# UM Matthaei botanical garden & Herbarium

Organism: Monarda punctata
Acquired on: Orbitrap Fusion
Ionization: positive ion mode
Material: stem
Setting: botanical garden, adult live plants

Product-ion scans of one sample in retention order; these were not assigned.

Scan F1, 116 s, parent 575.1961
weak [below 10%] | 82.9155 82.9907 271.1523 333.9805 334.0762 550.5723
strong [above 10% of base peak] | 334.0179 413.1421 575.1949

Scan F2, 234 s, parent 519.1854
weak [below 10%] | 91.0577 97.0286 187.0753 192.0779 236.1138 247.0763 252.0029 275.0704 277.0853 279.1003 285.0483 295.0960 309.1098 312.1010 341.1401
strong [above 10% of base peak] | 85.0293 147.0441 161.0601 167.0702 173.0598 191.0705 193.0863 205.0471 299.0624 307.0959 327.1230 339.1237 489.1720 519.1909

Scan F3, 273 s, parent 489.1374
weak [below 10%] | 82.9267 164.0160 219.0211 245.9076 333.9362
strong [above 10% of base peak] | 177.0546 327.0500 333.8985 489.1382

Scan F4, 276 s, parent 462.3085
weak [below 10%] | 81.0704 161.1325 201.1646 219.1749 285.0394
strong [above 10% of base peak] | 257.0445 258.0482 286.0436 287.0553

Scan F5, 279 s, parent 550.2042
weak [below 10%] | 139.8749 162.0679 166.0991 167.0706 168.0777 186.0675 188.0836 190.0620 229.1554 256.0397 277.0865 289.0854 292.0389 306.0565 306.0908 307.0957 308.1049 309.1133 320.1049 322.0501 324.0649 334.0494 337.1075 340.1320 358.1414 443.1728
strong [above 10% of base peak] | 187.0752 238.0284 280.0391 321.1121 338.1145 339.1222 352.1320 355.1174 370.1409 382.0705

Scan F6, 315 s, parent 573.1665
weak [below 10%] | 112.9039 278.7006 283.0864 369.1018 392.0051 453.1192
strong [above 10% of base peak] | 265.0756 513.1437 573.1592

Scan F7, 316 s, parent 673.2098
weak [below 10%] | 74.0640 82.9200 83.0656 243.1371 333.9500 333.9851 384.0693
strong [above 10% of base peak] | 335.1112 511.1588 673.2098

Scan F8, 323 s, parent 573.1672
weak [below 10%] | 52.9081 56.9391 69.0387 93.1183 167.0036 305.0347 307.0850 427.1289
strong [above 10% of base peak] | 367.1069 453.1232 513.1418 573.1673

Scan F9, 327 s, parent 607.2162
weak [below 10%] | 59.9635 146.1849 242.8540 281.8763 333.9393 333.9750 381.1304 392.1236 395.1064 411.1434 577.2004
strong [above 10% of base peak] | 285.0762 410.1329 607.2153

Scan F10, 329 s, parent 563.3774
weak [below 10%] | 161.0597 163.0392 177.0543 191.0322 191.0705 193.0871 209.0819 210.0874 252.1252 299.1832 309.0706 310.0755 325.0957 339.0828 352.0943 353.0951 355.1162 356.1204 367.9334 369.0867 369.2260 384.1169 401.1182 545.1634
strong [above 10% of base peak] | 177.0885 192.0777 193.1195 207.0989 223.1303 253.1409 283.1516 329.1924 351.0852 357.1237 383.1123 385.1200

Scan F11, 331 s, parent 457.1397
weak [below 10%] | 55.9731 62.0661 73.9804 82.9155 95.0860 149.1334 176.0260 187.1488 203.2223 205.1592 233.0339 237.0285 251.0450 251.0951 269.1075 311.1166 333.9590 333.9955 334.0499 371.0949 412.1644 413.1514 421.3073 431.1593 439.3215
strong [above 10% of base peak] | 219.0178 371.1381 389.1485

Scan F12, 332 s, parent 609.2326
weak [below 10%] | 50.0563 52.0313 68.0564 82.0967 85.0412 201.7870 213.2343 215.8145 226.7675 352.2961
strong [above 10% of base peak] | 159.0420 289.0530 343.2246 412.1491 476.2282 477.2343

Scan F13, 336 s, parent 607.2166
weak [below 10%] | 61.9194 91.9836 559.1995
strong [above 10% of base peak] | 285.0766 410.1325 607.2153

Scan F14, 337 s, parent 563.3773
weak [below 10%] | 151.0394 172.8983 231.0760 271.1163 273.8985 273.9329 299.1801 315.0861 333.9530 369.2277 513.1110
strong [above 10% of base peak] | 177.0885 193.1200 207.0989 223.1305 253.1406 283.1520 329.1953 333.9939

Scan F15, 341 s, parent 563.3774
weak [below 10%] | 64.0122 72.9950 131.1071 193.1203 287.0572 299.1844 333.9756 334.0141 337.1425 367.1171
strong [above 10% of base peak] | 177.0885 207.0992 223.1302 253.1410 283.1510 329.1922

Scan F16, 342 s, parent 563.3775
weak [below 10%] | 57.0810 110.1035 204.2019 204.9025 276.1696 299.1829 311.3567 367.1196 369.2259 474.3251
strong [above 10% of base peak] | 177.0886 193.1195 207.0993 223.1303 253.1409 283.1508 329.1938

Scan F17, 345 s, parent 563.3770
weak [below 10%] | 58.9085 66.9383 67.9610 131.1069 271.1127 278.9642 299.1813 306.1781 310.8513 313.9213 329.1937 369.2248 383.2584 511.4596
strong [above 10% of base peak] | 177.0885 193.1195 207.0990 223.1303 253.1409 283.1520 333.9962

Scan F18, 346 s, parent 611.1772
weak [below 10%] | 345.2401 356.0696 393.0994 567.3138
strong [above 10% of base peak] | 289.0529 435.1440 611.1766

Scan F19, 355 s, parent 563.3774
weak [below 10%] | 59.0317 59.0501 131.1076 193.1195 351.0860 369.2253 383.1135
strong [above 10% of base peak] | 177.0884 207.0988 223.1304 253.1409 283.1497 329.1945

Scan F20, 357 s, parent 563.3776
weak [below 10%] | 59.0499 88.0849 121.0396 131.1067 176.0720 299.1828 329.1918 534.1376
strong [above 10% of base peak] | 177.0885 193.1201 207.0989 223.1301 253.1409 283.1513

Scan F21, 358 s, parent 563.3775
weak [below 10%] | 63.9695 144.1805 227.9791 329.1931 369.2263 436.4698 507.8153
strong [above 10% of base peak] | 177.0885 193.1192 207.0992 223.1299 253.1410 283.1504

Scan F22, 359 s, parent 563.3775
weak [below 10%] | 245.8231 329.1932 409.0302
strong [above 10% of base peak] | 177.0884 193.1194 207.0989 223.1299 253.1413 283.1508

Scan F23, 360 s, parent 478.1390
weak [below 10%] | 201.0071 203.0213 243.0179 301.0998 340.7632 387.1318 393.1205 431.0884 437.1135
strong [above 10% of base peak] | 219.0180 237.0282 261.0284 279.0391 301.0709 302.0744 351.1122 369.1223 411.1314

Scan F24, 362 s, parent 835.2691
weak [below 10%] | 82.9299 96.0101 100.1006 185.0126 201.0072 203.0215 231.0189 243.0180 285.0302 341.2448 387.1328 392.1391 394.1151 434.1503 435.1320 555.1727 746.3706
strong [above 10% of base peak] | 219.0177 237.0287 261.0284 279.0380 351.1117 369.1220 393.1218 411.1327 437.1129 453.1442

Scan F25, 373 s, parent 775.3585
weak [below 10%] | 57.0298 81.1058 198.1626 334.1551 380.2430 419.0758 629.9056 670.3384
strong [above 10% of base peak] | 163.0386 286.0468 287.0547 334.0199 334.0545 437.0861 599.1194

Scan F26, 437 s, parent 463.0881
strong [above 10% of base peak] | 287.0551 463.0874

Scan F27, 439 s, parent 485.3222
weak [below 10%] | 71.0864 89.0603 121.0652 133.0861 165.0913 205.1588 291.2327 313.2739 359.2052 421.3094 439.3215
strong [above 10% of base peak] | 337.1595 423.2329 467.3160 485.3271

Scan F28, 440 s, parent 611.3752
weak [below 10%] | 93.0703 95.0863 107.0858 109.1018 133.1012 145.1016 147.1174 161.1331 173.1338 201.1629 259.2054 333.2431 333.7482 335.2572 347.1800 355.0700 356.0706 433.2538 435.1434 460.4245 465.2800 519.4183 561.2473 579.3453 586.5939 593.2670 593.4549
strong [above 10% of base peak] | 493.2750 611.3738

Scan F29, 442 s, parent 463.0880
strong [above 10% of base peak] | 287.0551 463.0879

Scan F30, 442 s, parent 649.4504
weak [below 10%] | 59.0500 131.1070 198.8072 283.1530 299.1824 311.7579 326.1307 363.7235 369.2243 405.7472
strong [above 10% of base peak] | 177.0885 193.1197 207.0991 223.1304 253.1412 269.1732

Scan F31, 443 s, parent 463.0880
strong [above 10% of base peak] | 287.0552 463.0883

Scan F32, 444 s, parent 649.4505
weak [below 10%] | 59.0499 131.1071 251.1243 269.1720 283.1508 297.1674 299.1830 339.2136 369.2241
strong [above 10% of base peak] | 177.0885 193.1198 207.0991 223.1303 253.1408

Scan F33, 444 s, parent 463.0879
strong [above 10% of base peak] | 287.0551 463.0874

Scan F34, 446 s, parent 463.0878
strong [above 10% of base peak] | 287.0551 463.0875

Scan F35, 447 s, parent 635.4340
weak [below 10%] | 59.0500 131.1068 209.1145 251.1250 255.1563 269.1359 285.1674 293.1711 297.1687 325.1983 339.2127 355.2079 369.2245
strong [above 10% of base peak] | 163.0727 177.0885 179.1041 193.1198 207.0989 223.1303 239.1252 253.1409

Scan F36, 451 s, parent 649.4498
weak [below 10%] | 59.0500 131.1068 251.1258 267.1567 269.1722 283.1518 297.1672 299.1826 339.2141 369.2251
strong [above 10% of base peak] | 177.0885 193.1198 207.0991 223.1303 253.1408

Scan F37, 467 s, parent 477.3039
weak [below 10%] | 223.1307 301.0710 301.1624
strong [above 10% of base peak] | 177.0885 207.0991 253.1409 283.1516 329.1933

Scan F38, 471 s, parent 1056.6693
weak [below 10%] | 245.2261 263.2375 272.2583 314.2697 316.2854 516.4763
strong [above 10% of base peak] | 262.2532 280.2637 298.2740 534.4893 552.4993 570.5099

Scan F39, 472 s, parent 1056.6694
weak [below 10%] | 245.2265 263.2375 272.2583 298.2740 314.2688 516.4776
strong [above 10% of base peak] | 262.2534 280.2639 534.4883 552.4990 570.5098

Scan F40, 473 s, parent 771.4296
weak [below 10%] | 173.0960 185.0774 187.1111 193.1193 205.1227 207.0997 219.1022 221.1168 223.1305 235.1325 235.7917 249.1104 307.1702 311.1259 313.1396 323.1256 500.6647 501.2619 561.2825 609.3010 609.4647 630.5650 639.3168
strong [above 10% of base peak] | 177.0893 184.0736 191.1070 325.1414 513.2635 515.2803 545.2496 557.2509 559.2679 589.2755 591.2930 621.3044
